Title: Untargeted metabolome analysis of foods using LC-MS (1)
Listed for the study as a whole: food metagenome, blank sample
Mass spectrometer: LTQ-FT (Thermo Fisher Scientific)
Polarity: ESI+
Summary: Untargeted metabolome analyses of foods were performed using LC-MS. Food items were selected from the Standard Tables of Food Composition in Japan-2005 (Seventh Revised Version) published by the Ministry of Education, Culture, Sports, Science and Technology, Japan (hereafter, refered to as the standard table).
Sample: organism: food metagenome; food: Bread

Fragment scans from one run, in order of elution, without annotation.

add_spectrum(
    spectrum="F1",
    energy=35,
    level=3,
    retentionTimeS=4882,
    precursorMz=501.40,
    data=[
    (181.831, 4),
    (244.244, 2),
    (288.473, 2),
    (374.186, 3),
    (386.806, 4),
    (388.360, 2),
    (427.369, 6),
    (441.387, 21),
    (442.281, 100),
    (447.443, 2),
    (483.549, 3)
]
)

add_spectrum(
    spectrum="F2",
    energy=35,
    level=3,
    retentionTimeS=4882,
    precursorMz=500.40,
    data=[
    (180.941, 3),
    (441.278, 100),
    (442.267, 24)
]
)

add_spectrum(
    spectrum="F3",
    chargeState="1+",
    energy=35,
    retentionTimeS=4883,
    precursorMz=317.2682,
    data=[
    (109.029, 3),
    (124.986, 4),
    (138.973, 7),
    (175.176, 11),
    (183.115, 6),
    (195.078, 3),
    (227.230, 7),
    (233.102, 6),
    (242.915, 4),
    (245.262, 3),
    (248.056, 5),
    (263.241, 11),
    (267.038, 6),
    (270.983, 10),
    (275.322, 16),
    (276.137, 17),
    (281.150, 73),
    (287.100, 4),
    (298.831, 100),
    (300.359, 4)
]
)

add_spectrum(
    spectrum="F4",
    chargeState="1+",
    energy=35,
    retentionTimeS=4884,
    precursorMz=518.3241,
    data=[
    (184.028, 20),
    (500.370, 100),
    (501.458, 41)
]
)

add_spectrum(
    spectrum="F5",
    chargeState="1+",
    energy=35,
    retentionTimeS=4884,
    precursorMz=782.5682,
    data=[
    (504.294, 34),
    (526.142, 49),
    (528.142, 36),
    (581.649, 28),
    (601.722, 71),
    (695.551, 24),
    (754.990, 100),
    (768.277, 20)
]
)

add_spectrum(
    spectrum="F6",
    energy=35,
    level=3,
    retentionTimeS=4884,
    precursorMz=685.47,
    data=[
    (250.415, 6),
    (502.518, 63),
    (509.058, 2),
    (626.434, 100)
]
)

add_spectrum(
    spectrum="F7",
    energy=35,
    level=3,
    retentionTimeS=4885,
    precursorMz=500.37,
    data=[
    (162.881, 2),
    (441.253, 100),
    (442.315, 21)
]
)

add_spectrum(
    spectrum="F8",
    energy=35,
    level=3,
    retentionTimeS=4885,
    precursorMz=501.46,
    data=[
    (181.603, 4),
    (441.244, 20),
    (442.312, 100)
]
)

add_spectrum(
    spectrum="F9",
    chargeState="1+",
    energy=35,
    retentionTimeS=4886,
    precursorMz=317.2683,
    data=[
    (116.868, 19),
    (140.853, 22),
    (145.192, 11),
    (158.960, 16),
    (167.124, 25),
    (201.022, 26),
    (239.255, 17),
    (255.110, 16),
    (256.979, 35),
    (263.192, 9),
    (263.991, 10),
    (271.196, 24),
    (272.951, 57),
    (275.247, 75),
    (276.005, 17),
    (281.066, 100),
    (284.295, 21),
    (302.372, 31),
    (308.289, 100),
    (312.292, 12)
]
)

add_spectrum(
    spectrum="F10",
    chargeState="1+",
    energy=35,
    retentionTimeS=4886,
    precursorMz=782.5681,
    data=[
    (260.011, 25),
    (262.193, 17),
    (311.223, 16),
    (412.687, 59),
    (431.274, 15),
    (451.201, 32),
    (468.128, 39),
    (485.267, 57),
    (500.719, 40),
    (522.437, 52),
    (525.129, 66),
    (543.407, 49),
    (564.435, 61),
    (624.173, 78),
    (643.200, 25),
    (664.937, 84),
    (671.692, 50),
    (700.818, 82),
    (742.188, 23),
    (764.542, 100)
]
)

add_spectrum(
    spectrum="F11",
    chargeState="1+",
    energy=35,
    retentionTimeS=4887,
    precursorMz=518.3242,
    data=[
    (184.023, 20),
    (500.385, 100),
    (501.476, 54)
]
)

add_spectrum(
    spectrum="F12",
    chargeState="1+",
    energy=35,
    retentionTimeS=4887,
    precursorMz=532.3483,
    data=[
    (243.170, 2),
    (261.169, 10),
    (335.292, 8),
    (353.206, 100),
    (405.361, 4),
    (469.079, 5),
    (479.252, 4),
    (497.249, 17),
    (501.316, 2),
    (513.426, 2),
    (514.709, 60)
]
)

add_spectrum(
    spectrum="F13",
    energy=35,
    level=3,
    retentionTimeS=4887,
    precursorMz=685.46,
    data=[
    (264.136, 5),
    (288.110, 5),
    (502.545, 36),
    (626.490, 100),
    (657.536, 5)
]
)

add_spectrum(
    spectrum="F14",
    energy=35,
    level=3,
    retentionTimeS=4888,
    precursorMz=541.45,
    data=[
    (197.145, 25),
    (203.004, 100),
    (387.417, 48)
]
)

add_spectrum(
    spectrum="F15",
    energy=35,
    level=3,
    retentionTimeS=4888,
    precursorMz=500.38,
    data=[
    (305.291, 3),
    (441.229, 100),
    (442.377, 17)
]
)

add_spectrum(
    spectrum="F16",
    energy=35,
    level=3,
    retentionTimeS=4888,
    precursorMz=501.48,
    data=[
    (347.402, 2),
    (389.214, 2),
    (441.352, 22),
    (442.256, 100)
]
)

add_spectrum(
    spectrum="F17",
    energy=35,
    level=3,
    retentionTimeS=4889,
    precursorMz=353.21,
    data=[
    (123.141, 6),
    (129.085, 4),
    (144.666, 3),
    (147.246, 2),
    (151.143, 4),
    (153.285, 3),
    (155.316, 2),
    (161.044, 2),
    (165.024, 6),
    (173.321, 3),
    (177.181, 5),
    (183.027, 4),
    (187.237, 8),
    (233.306, 9),
    (243.216, 38),
    (245.248, 4),
    (257.365, 3),
    (261.262, 100),
    (263.393, 8),
    (279.287, 11),
    (297.385, 3),
    (335.284, 18)
]
)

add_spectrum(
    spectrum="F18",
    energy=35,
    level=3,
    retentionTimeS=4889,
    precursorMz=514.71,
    data=[
    (227.138, 29),
    (327.514, 92),
    (387.331, 94),
    (470.585, 100)
]
)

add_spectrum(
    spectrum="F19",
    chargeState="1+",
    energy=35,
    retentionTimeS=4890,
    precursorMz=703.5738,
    data=[
    (493.798, 2),
    (520.993, 3),
    (541.460, 33),
    (542.483, 13),
    (543.600, 3),
    (575.339, 2),
    (626.308, 4),
    (685.519, 100),
    (686.575, 21)
]
)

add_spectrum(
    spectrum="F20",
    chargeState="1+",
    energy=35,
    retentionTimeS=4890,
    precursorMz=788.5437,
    data=[
    (603.591, 100)
]
)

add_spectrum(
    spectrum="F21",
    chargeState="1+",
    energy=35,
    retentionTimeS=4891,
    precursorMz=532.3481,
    data=[
    (243.302, 5),
    (261.307, 9),
    (335.336, 10),
    (353.207, 100),
    (405.298, 3),
    (497.379, 15),
    (514.173, 17),
    (514.968, 38)
]
)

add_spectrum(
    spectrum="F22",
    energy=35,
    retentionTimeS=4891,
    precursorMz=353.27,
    data=[
    (159.042, 2),
    (163.079, 5),
    (173.189, 2),
    (177.221, 2),
    (233.148, 3),
    (243.208, 33),
    (245.232, 3),
    (261.257, 100),
    (263.175, 8),
    (279.314, 8),
    (317.384, 4),
    (335.304, 38),
    (344.017, 2)
]
)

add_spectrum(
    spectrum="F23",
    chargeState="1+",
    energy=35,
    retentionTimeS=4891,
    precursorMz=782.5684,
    data=[
    (263.098, 19),
    (472.276, 48),
    (500.307, 18),
    (502.661, 15),
    (504.447, 74),
    (518.744, 100),
    (522.168, 63),
    (524.893, 22),
    (525.507, 25),
    (554.067, 81),
    (621.322, 92),
    (626.051, 22),
    (640.330, 68),
    (704.446, 43),
    (719.536, 46),
    (749.527, 23),
    (764.402, 88),
    (766.317, 23)
]
)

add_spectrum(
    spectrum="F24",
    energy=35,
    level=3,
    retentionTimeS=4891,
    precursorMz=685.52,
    data=[
    (250.342, 8),
    (264.468, 6),
    (455.557, 6),
    (502.680, 26),
    (626.282, 100),
    (626.951, 8)
]
)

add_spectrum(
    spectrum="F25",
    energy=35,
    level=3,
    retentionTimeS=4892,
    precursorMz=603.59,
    data=[
    (179.268, 5),
    (207.027, 7),
    (217.032, 7),
    (219.236, 6),
    (245.136, 27),
    (247.220, 13),
    (250.419, 15),
    (263.346, 55),
    (265.254, 100),
    (267.139, 15),
    (303.807, 12),
    (319.473, 26),
    (320.955, 8),
    (321.569, 13),
    (335.411, 5),
    (341.121, 34),
    (398.899, 8),
    (415.388, 6),
    (437.672, 9),
    (483.169, 26),
    (511.472, 9),
    (529.478, 21)
]
)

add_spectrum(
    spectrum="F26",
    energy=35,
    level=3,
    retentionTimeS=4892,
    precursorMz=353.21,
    data=[
    (123.175, 2),
    (147.023, 4),
    (149.006, 2),
    (163.187, 11),
    (202.964, 3),
    (233.485, 3),
    (243.177, 21),
    (245.462, 3),
    (261.215, 100),
    (263.204, 10),
    (279.204, 27),
    (317.254, 5),
    (335.298, 20)
]
)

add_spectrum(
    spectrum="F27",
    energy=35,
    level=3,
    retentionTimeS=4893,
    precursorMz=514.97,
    data=[
    (351.271, 100),
    (453.996, 38),
    (497.359, 99)
]
)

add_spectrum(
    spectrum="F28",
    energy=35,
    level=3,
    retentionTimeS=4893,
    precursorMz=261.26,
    data=[
    (92.914, 3),
    (121.014, 12),
    (130.895, 5),
    (133.051, 6),
    (135.026, 8),
    (145.019, 4),
    (147.030, 6),
    (149.064, 11),
    (153.156, 4),
    (159.102, 6),
    (161.161, 6),
    (163.078, 12),
    (173.109, 6),
    (175.041, 4),
    (177.149, 7),
    (178.897, 3),
    (187.150, 13),
    (189.238, 3),
    (201.211, 5),
    (219.356, 3),
    (232.975, 4),
    (243.262, 100)
]
)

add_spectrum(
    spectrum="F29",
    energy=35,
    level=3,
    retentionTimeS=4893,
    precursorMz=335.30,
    data=[
    (135.179, 9),
    (149.223, 9),
    (159.081, 8),
    (161.086, 20),
    (163.120, 14),
    (173.150, 5),
    (177.230, 6),
    (187.024, 21),
    (191.019, 11),
    (193.007, 5),
    (200.992, 6),
    (213.339, 5),
    (241.186, 6),
    (243.218, 100),
    (259.261, 8),
    (261.252, 62),
    (277.327, 15),
    (279.262, 5),
    (291.315, 10),
    (299.287, 10),
    (305.376, 8),
    (317.237, 92)
]
)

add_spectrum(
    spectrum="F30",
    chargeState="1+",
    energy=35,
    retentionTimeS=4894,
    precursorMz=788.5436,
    data=[
    (603.046, 9),
    (603.648, 100)
]
)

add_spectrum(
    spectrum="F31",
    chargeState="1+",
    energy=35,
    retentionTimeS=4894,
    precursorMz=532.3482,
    data=[
    (261.211, 10),
    (335.295, 7),
    (353.205, 100),
    (497.391, 15),
    (513.704, 4),
    (514.387, 16),
    (515.036, 38)
]
)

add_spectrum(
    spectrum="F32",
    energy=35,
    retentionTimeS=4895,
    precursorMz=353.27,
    data=[
    (135.047, 2),
    (147.125, 2),
    (163.071, 4),
    (177.208, 3),
    (243.198, 35),
    (245.243, 3),
    (261.220, 100),
    (263.262, 9),
    (279.145, 9),
    (317.242, 4),
    (335.257, 32)
]
)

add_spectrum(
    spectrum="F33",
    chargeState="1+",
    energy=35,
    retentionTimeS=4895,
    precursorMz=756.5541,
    data=[
    (340.729, 13),
    (363.701, 36),
    (496.429, 28),
    (500.079, 20),
    (533.429, 26),
    (545.320, 15),
    (565.657, 21),
    (594.450, 52),
    (614.777, 40),
    (615.407, 31),
    (627.503, 17),
    (738.450, 100)
]
)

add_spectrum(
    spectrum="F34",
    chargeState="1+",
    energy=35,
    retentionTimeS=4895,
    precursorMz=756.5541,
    data=[
    (329.744, 19),
    (457.352, 33),
    (476.951, 76),
    (571.036, 53),
    (672.652, 28),
    (739.728, 100)
]
)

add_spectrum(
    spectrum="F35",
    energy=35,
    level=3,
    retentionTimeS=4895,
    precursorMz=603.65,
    data=[
    (177.240, 12),
    (189.193, 9),
    (198.961, 12),
    (213.188, 15),
    (219.019, 10),
    (221.155, 13),
    (226.977, 12),
    (243.223, 9),
    (245.264, 26),
    (247.173, 35),
    (249.257, 28),
    (263.259, 74),
    (265.206, 78),
    (267.211, 8),
    (300.856, 22),
    (319.168, 66),
    (321.279, 10),
    (325.359, 11),
    (339.586, 22),
    (341.055, 7),
    (529.620, 100),
    (547.752, 16)
]
)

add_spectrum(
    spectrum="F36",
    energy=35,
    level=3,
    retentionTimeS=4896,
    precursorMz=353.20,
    data=[
    (108.950, 3),
    (135.105, 3),
    (148.986, 3),
    (161.137, 2),
    (173.071, 6),
    (200.989, 2),
    (215.336, 3),
    (243.142, 36),
    (245.239, 3),
    (246.812, 3),
    (261.296, 100),
    (263.088, 3),
    (271.164, 3),
    (279.237, 10),
    (317.178, 8),
    (335.318, 19)
]
)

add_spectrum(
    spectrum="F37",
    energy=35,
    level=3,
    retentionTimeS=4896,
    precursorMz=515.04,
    data=[
    (419.329, 36),
    (437.556, 38),
    (449.534, 62),
    (497.529, 100)
]
)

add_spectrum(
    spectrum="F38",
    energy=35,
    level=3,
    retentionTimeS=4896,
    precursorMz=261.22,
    data=[
    (106.946, 5),
    (121.083, 5),
    (131.117, 4),
    (133.081, 2),
    (135.056, 9),
    (145.079, 5),
    (147.074, 7),
    (149.130, 15),
    (153.106, 2),
    (159.197, 5),
    (161.078, 5),
    (163.162, 14),
    (164.945, 2),
    (173.094, 11),
    (175.169, 4),
    (177.062, 6),
    (187.208, 8),
    (201.179, 4),
    (215.153, 4),
    (233.167, 7),
    (243.289, 100)
]
)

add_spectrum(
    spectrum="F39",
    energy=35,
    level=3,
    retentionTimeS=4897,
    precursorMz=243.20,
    data=[
    (97.187, 4),
    (104.936, 15),
    (107.076, 7),
    (109.235, 26),
    (121.300, 10),
    (130.993, 23),
    (133.244, 56),
    (135.036, 11),
    (144.985, 23),
    (147.057, 20),
    (149.259, 11),
    (159.009, 8),
    (161.031, 73),
    (171.128, 5),
    (173.226, 41),
    (175.130, 10),
    (177.474, 13),
    (185.290, 15),
    (187.094, 100),
    (199.670, 3),
    (201.280, 24),
    (215.137, 3)
]
)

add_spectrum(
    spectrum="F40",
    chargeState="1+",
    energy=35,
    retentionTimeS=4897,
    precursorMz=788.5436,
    data=[
    (603.596, 100)
]
)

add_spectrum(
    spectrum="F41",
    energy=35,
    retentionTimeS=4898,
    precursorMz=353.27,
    data=[
    (149.014, 3),
    (163.123, 4),
    (173.095, 2),
    (177.108, 3),
    (243.263, 37),
    (245.184, 5),
    (261.209, 100),
    (263.198, 9),
    (279.300, 10),
    (317.319, 4),
    (335.288, 34)
]
)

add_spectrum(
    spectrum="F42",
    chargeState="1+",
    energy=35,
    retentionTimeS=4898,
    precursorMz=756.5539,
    data=[
    (328.109, 39),
    (381.393, 25),
    (453.516, 15),
    (461.268, 60),
    (496.215, 14),
    (500.294, 21),
    (520.270, 35),
    (554.518, 38),
    (571.565, 47),
    (604.991, 30),
    (613.720, 45),
    (614.628, 12),
    (615.664, 63),
    (664.133, 75),
    (666.806, 86),
    (709.920, 23),
    (721.087, 27),
    (727.152, 67),
    (738.508, 100)
]
)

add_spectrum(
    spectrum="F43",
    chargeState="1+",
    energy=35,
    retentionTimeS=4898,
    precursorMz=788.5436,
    data=[
    (603.595, 50),
    (604.650, 100)
]
)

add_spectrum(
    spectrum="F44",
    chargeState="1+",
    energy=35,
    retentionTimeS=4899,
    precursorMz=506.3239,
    data=[
    (184.118, 18),
    (488.395, 100)
]
)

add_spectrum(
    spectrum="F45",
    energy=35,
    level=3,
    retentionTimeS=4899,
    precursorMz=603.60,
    data=[
    (205.003, 7),
    (215.294, 8),
    (235.154, 10),
    (239.144, 9),
    (245.210, 13),
    (247.244, 31),
    (249.216, 13),
    (261.226, 16),
    (263.255, 65),
    (265.176, 100),
    (266.895, 15),
    (305.333, 9),
    (319.297, 62),
    (321.227, 35),
    (323.272, 12),
    (337.362, 11),
    (339.560, 23),
    (341.437, 11),
    (389.498, 14),
    (529.691, 27),
    (547.788, 14),
    (585.920, 8)
]
)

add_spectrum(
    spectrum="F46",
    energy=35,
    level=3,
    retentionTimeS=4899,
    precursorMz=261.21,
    data=[
    (121.126, 3),
    (133.031, 5),
    (135.010, 8),
    (144.993, 6),
    (147.021, 2),
    (149.004, 14),
    (153.099, 2),
    (159.127, 10),
    (161.144, 6),
    (163.087, 13),
    (172.990, 10),
    (177.188, 5),
    (187.187, 12),
    (201.292, 4),
    (233.342, 5),
    (243.196, 100)
]
)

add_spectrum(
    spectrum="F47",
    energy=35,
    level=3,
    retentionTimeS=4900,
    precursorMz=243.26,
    data=[
    (90.694, 3),
    (104.793, 5),
    (108.874, 5),
    (119.293, 7),
    (121.182, 12),
    (131.081, 31),
    (133.215, 35),
    (134.960, 7),
    (145.248, 17),
    (147.195, 38),
    (148.972, 22),
    (159.068, 48),
    (161.125, 40),
    (173.121, 65),
    (175.020, 13),
    (187.116, 82),
    (201.188, 35),
    (215.178, 100),
    (218.170, 6)
]
)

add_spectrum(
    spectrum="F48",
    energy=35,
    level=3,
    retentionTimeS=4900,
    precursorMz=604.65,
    data=[
    (186.065, 20),
    (192.104, 9),
    (247.639, 41),
    (248.318, 26),
    (263.169, 100),
    (264.269, 51),
    (265.421, 61),
    (266.356, 72),
    (267.307, 12),
    (268.045, 45),
    (319.308, 15),
    (320.309, 31),
    (340.158, 17),
    (445.445, 24),
    (512.448, 14),
    (530.516, 5),
    (547.596, 35),
    (548.899, 10)
]
)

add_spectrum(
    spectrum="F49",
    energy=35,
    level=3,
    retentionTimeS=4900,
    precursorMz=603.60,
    data=[
    (213.344, 17),
    (237.389, 16),
    (263.272, 100),
    (265.186, 86),
    (267.377, 27),
    (319.305, 43),
    (339.483, 27),
    (506.171, 27)
]
)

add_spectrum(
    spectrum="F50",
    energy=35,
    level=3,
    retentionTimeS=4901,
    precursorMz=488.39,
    data=[
    (163.052, 3),
    (429.350, 100)
]
)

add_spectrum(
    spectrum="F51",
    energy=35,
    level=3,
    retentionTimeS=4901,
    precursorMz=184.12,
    data=[
    (70.767, 10),
    (85.916, 100),
    (124.870, 14),
    (166.107, 10)
]
)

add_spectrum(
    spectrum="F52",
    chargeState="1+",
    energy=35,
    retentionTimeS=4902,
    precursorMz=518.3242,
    data=[
    (184.094, 23),
    (500.351, 100)
]
)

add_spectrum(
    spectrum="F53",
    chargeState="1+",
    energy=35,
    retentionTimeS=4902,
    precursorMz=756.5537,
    data=[
    (299.899, 39),
    (478.127, 54),
    (571.692, 100),
    (601.397, 29),
    (627.366, 39),
    (700.315, 9),
    (747.130, 74)
]
)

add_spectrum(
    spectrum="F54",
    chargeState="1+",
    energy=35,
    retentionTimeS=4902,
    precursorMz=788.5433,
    data=[
    (603.703, 34),
    (604.623, 100),
    (627.817, 2),
    (691.893, 3)
]
)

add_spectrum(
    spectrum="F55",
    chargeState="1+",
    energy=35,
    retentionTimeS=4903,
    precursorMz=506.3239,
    data=[
    (184.080, 20),
    (488.400, 100)
]
)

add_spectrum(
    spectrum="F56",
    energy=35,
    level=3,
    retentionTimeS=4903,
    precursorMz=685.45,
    data=[
    (264.539, 7),
    (266.262, 8),
    (502.584, 65),
    (626.453, 100),
    (667.928, 15)
]
)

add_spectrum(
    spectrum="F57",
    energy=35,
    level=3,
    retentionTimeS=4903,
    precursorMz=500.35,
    data=[
    (173.200, 4),
    (183.906, 2),
    (441.302, 100)
]
)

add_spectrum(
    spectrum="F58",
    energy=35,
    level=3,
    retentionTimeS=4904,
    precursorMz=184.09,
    data=[
    (60.206, 13),
    (86.071, 100),
    (125.081, 23)
]
)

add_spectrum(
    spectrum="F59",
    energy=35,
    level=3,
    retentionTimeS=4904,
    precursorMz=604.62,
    data=[
    (175.176, 14),
    (176.108, 10),
    (179.106, 20),
    (201.074, 7),
    (222.201, 20),
    (246.528, 10),
    (247.239, 9),
    (250.519, 34),
    (259.298, 7),
    (263.333, 41),
    (265.298, 32),
    (301.150, 12),
    (319.365, 100),
    (320.380, 32),
    (321.405, 8),
    (326.155, 17),
    (391.646, 22),
    (530.880, 26),
    (548.715, 32)
]
)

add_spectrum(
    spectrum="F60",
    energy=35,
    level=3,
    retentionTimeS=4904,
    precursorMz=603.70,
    data=[
    (237.270, 24),
    (246.969, 28),
    (263.140, 87),
    (265.464, 100),
    (267.194, 20),
    (276.216, 36),
    (319.191, 54),
    (321.520, 23),
    (404.457, 22),
    (417.269, 12),
    (529.899, 24)
]
)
